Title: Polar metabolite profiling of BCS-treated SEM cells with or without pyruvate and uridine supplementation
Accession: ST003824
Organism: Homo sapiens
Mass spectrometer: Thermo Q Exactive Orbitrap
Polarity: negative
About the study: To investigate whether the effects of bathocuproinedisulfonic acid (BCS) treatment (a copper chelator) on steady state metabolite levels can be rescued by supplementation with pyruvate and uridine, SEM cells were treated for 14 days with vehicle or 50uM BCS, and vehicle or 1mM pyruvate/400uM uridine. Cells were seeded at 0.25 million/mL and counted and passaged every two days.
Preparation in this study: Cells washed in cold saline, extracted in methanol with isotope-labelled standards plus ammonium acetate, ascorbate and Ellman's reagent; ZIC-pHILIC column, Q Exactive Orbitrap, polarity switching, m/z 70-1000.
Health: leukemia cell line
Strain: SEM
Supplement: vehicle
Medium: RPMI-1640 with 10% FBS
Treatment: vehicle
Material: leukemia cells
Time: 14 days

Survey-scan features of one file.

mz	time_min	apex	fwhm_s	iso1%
111.009	7.16	1.0e6	7	-
120.999	7.16	9.0e5	9	-
138.986	7.16	8.0e5	6	-
126.905	7.16	7.3e5	10	-
197.030	7.16	5.3e5	7	-
172.025	7.16	5.1e5	9	-
365.010	7.16	4.7e5	4	-
586.992	7.16	4.5e5	3	26
229.986	7.16	4.5e5	4	-
350.976	7.16	3.1e5	6	-
294.993	7.16	3.0e5	16	-
423.059	7.16	2.9e5	18	-
292.011	7.16	2.8e5	9	16
171.066	7.16	2.8e5	45	-
157.025	7.16	2.7e5	7	-
276.987	7.16	2.5e5	4	-
116.035	7.16	2.4e5	12	-
189.040	7.16	1.8e5	10	-
425.003	7.16	1.7e5	7	-
108.003	7.16	1.6e5	9	-
373.021	7.16	1.4e5	8	-
387.821	7.16	1.3e5	8	-
197.977	7.16	1.2e5	19	-
197.045	7.16	1.0e5	7	-
219.015	7.16	9.8e4	42	-
74.025	7.16	9.3e4	9	-
558.022	7.16	8.9e4	8	-
200.986	7.16	8.2e4	62	-
350.994	7.16	7.6e4	5	-
571.016	7.16	7.4e4	7	-
133.014	7.16	7.3e4	6	-
287.041	7.16	6.9e4	10	-
243.023	7.16	6.7e4	5	-
189.077	7.16	6.3e4	9	-
241.020	7.18	8.3e5	7	-
280.068	7.18	2.9e5	7	-
334.995	7.18	1.1e5	6	-
336.987	7.18	7.4e4	9	-
535.981	7.18	5.6e4	6	-
150.002	7.19	7.8e5	9	-
